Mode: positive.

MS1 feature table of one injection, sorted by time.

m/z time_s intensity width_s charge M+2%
112.016 435 4.5e1 4 - -
100.510 435 1.7e1 9 - -
139.992 436 2.2e1 6 - -
169.979 436 2.8e1 6 - -
110.016 436 2.3e1 10 - -
113.016 436 9.4e0 4 - -
187.985 436 4.1e0 4 - -
1461.639 437 3.4e1 6 - -
182.993 437 1.3e1 3 - -
128.953 438 7.5e1 25 - -
135.087 438 1.3e1 3 - -
186.964 438 5.6e1 8 - -
125.985 439 5.2e0 3 - -
113.969 439 8.5e1 4 - -
213.148 441 8.5e0 2 - -
117.932 441 8.9e0 4 - -
110.017 442 3.3e1 5 - -
156.973 442 2.3e1 4 - -
159.967 442 2.2e1 3 - -
117.958 442 1.6e1 5 - -
109.024 442 4.6e0 4 - -
113.019 442 1.0e1 5 - -
112.519 442 7.6e0 4 - -
130.970 443 8.4e1 28 - -
176.990 443 7.1e0 6 - -
127.041 444 9.1e0 2 - -
141.963 444 7.9e1 18 - -
111.522 445 1.4e1 6 - -
114.014 445 3.9e0 5 - -
112.016 446 4.7e1 12 - -
153.016 446 4.1e0 4 - -
143.958 446 1.5e1 4 - -
111.986 447 3.6e1 3 - -
100.509 447 3.1e1 6 - -
102.089 447 6.1e0 4 - -
881.274 448 4.1e0 4 - -
149.943 448 7.1e0 4 - -
171.987 449 1.4e1 4 - -
114.069 449 1.0e1 4 - -
114.963 450 9.1e0 4 - -
147.119 451 5.5e1 6 - -
285.066 451 2.7e1 4 - -
147.122 452 5.2e1 7 - -
169.980 452 2.4e1 4 - -
117.960 452 1.4e1 7 - -
123.118 452 1.3e1 6 - -
125.978 452 5.1e0 10 - -
111.985 452 2.8e1 5 - -
139.992 453 2.0e1 3 - -
172.002 453 1.8e1 3 - -
612.296 453 5.1e1 3 - -
719.412 454 6.4e1 2 - -
114.077 454 1.4e1 5 - -
366.989 454 1.2e1 3 - -
163.101 454 8.1e0 4 - -
389.175 455 4.4e1 5 - -
426.179 455 3.5e1 4 - -
177.131 455 7.4e1 5 - -
362.291 455 6.0e1 6 - -
151.113 455 3.3e1 4 - -
713.409 455 2.9e1 4 - -
107.086 455 2.0e1 3 - -
395.153 455 1.0e1 4 - -
1100.585 456 2.5e1 4 - -
196.148 456 6.3e1 5 - -
267.072 456 5.7e1 4 - -
133.104 456 5.6e1 6 - -
151.118 456 2.8e1 4 - -
805.295 456 8.1e0 4 - -
131.086 456 7.5e0 5 - -
159.124 457 6.8e1 6 - -
171.105 457 3.6e1 3 - -
1101.552 457 8.1e0 6 - -
155.009 457 1.6e1 3 - -
135.121 458 4.7e1 9 - -
596.310 458 2.8e1 3 - -
172.005 458 1.9e1 4 - -
308.092 459 2.8e1 5 - -
169.985 459 1.9e1 7 - -
111.527 459 1.1e1 4 - -
114.971 459 8.1e0 2 - -
600.301 460 2.4e1 5 - -
119.083 460 3.4e1 4 - -
111.021 461 9.8e1 5 - -
182.975 461 1.7e1 4 - -
121.104 461 2.9e1 6 - -
271.086 462 1.1e2 4 - -
137.135 462 4.8e1 6 - -
154.997 462 2.4e1 6 - -
110.021 462 2.2e1 4 - -
485.243 462 6.7e1 5 - -
133.107 463 4.4e1 3 - -
239.071 463 3.0e1 5 - -
115.968 464 2.6e1 7 - -
105.073 464 2.3e1 6 - -
110.017 465 2.6e1 10 - -
112.517 465 1.0e1 6 - -
245.860 466 5.1e0 3 - -
154.965 466 9.1e0 4 - -
139.989 467 2.6e1 5 - -
111.520 467 1.9e1 6 - -
151.950 467 4.1e0 4 - -
128.956 467 9.5e1 18 - -
567.335 467 1.1e1 3 - -
176.965 467 7.1e0 4 - -
131.968 467 5.1e0 4 - -
141.966 468 8.0e1 8 - -
131.931 468 6.1e0 4 - -
112.955 468 1.9e1 7 - -
199.991 468 1.0e1 4 - -
154.994 469 3.1e1 5 - -
109.108 469 5.8e0 4 - -
185.984 469 4.1e0 6 - -
1704.900 469 1.7e1 5 - -
157.018 469 6.2e0 4 - -
171.166 470 4.3e0 5 - -
186.960 470 6.6e1 7 - -
275.183 470 6.1e0 4 - -
169.978 471 2.4e1 9 - -
147.971 471 7.3e0 5 - -
128.954 471 8.0e1 20 - -
141.965 472 7.4e1 8 - -
110.016 472 3.5e1 6 - -
137.989 472 1.2e1 5 - -
126.966 473 1.2e1 2 - -
100.505 473 2.0e1 5 - -
111.520 473 1.7e1 4 - -
112.960 474 1.6e1 5 - -
257.226 475 7.6e1 4 - -
149.953 475 1.0e1 4 - -
682.272 476 4.1e1 8 - -
617.225 476 3.0e1 4 - -
110.022 476 2.9e1 3 - -
139.998 476 1.6e1 5 - -
112.513 476 1.1e1 4 - -
131.977 476 5.1e0 4 - -
679.267 476 5.5e1 5 - -
127.042 477 1.6e1 4 - -
102.091 477 9.1e0 3 - -
678.243 477 4.6e0 5 - -
257.233 477 1.1e2 4 - -
506.292 477 2.5e1 3 - -
487.339 477 2.1e1 3 - -
583.293 477 1.4e1 4 - -
117.965 477 1.1e1 5 - -
640.255 478 5.8e1 3 - -
514.278 478 1.4e1 4 - -
113.009 478 1.2e1 4 - -
112.017 479 6.3e1 9 - -
739.148 479 1.0e1 3 - -
147.967 479 7.1e0 4 - -
169.984 479 3.1e1 6 - -
511.240 479 1.9e1 3 - -
115.968 480 2.6e1 4 - -
141.964 482 8.6e1 12 - -
101.059 482 4.1e0 2 - -
115.972 483 2.7e1 5 - -
112.013 484 6.0e1 8 - -
100.512 484 2.3e1 4 - -
304.884 484 6.1e0 7 - -
111.523 484 2.1e1 16 - -
558.164 484 1.2e1 5 - -
139.990 485 4.1e1 9 - -
156.967 485 1.6e1 5 - -
102.093 485 7.1e0 3 - -
140.957 485 5.1e0 4 - -
130.967 486 7.9e1 5 - -
110.020 486 3.1e1 9 - -
158.009 486 8.1e0 6 - -
100.010 486 6.1e0 6 - -
112.973 487 2.2e1 4 - -
184.994 487 1.6e1 4 - -
141.000 487 1.4e1 4 - -
124.953 488 4.3e0 3 - -
115.965 488 3.1e1 7 - -
113.014 488 1.3e1 4 - -
199.988 488 8.1e0 8 - -
128.955 489 7.9e1 10 - -
115.960 489 2.1e1 5 - -
159.967 489 1.9e1 4 - -
129.963 489 7.1e0 4 - -
111.981 490 4.3e1 9 - -
182.978 490 2.7e1 4 - -
127.961 490 6.0e0 6 - -
169.980 490 2.6e1 9 - -
159.973 491 2.4e1 7 - -
126.956 491 1.0e1 3 - -
260.876 491 7.2e0 7 - -
114.975 491 1.7e1 3 - -
186.962 492 7.0e1 18 - -
100.511 492 1.9e1 4 - -
130.970 492 9.0e1 29 - -
125.966 492 8.1e0 5 - -
154.992 493 2.7e1 7 - -
117.964 493 1.0e1 3 - -
245.883 493 7.1e0 5 - -
145.934 494 1.7e1 6 - -
549.306 494 5.1e0 4 - -
100.009 494 1.1e1 4 - -
114.075 495 1.2e1 4 - -
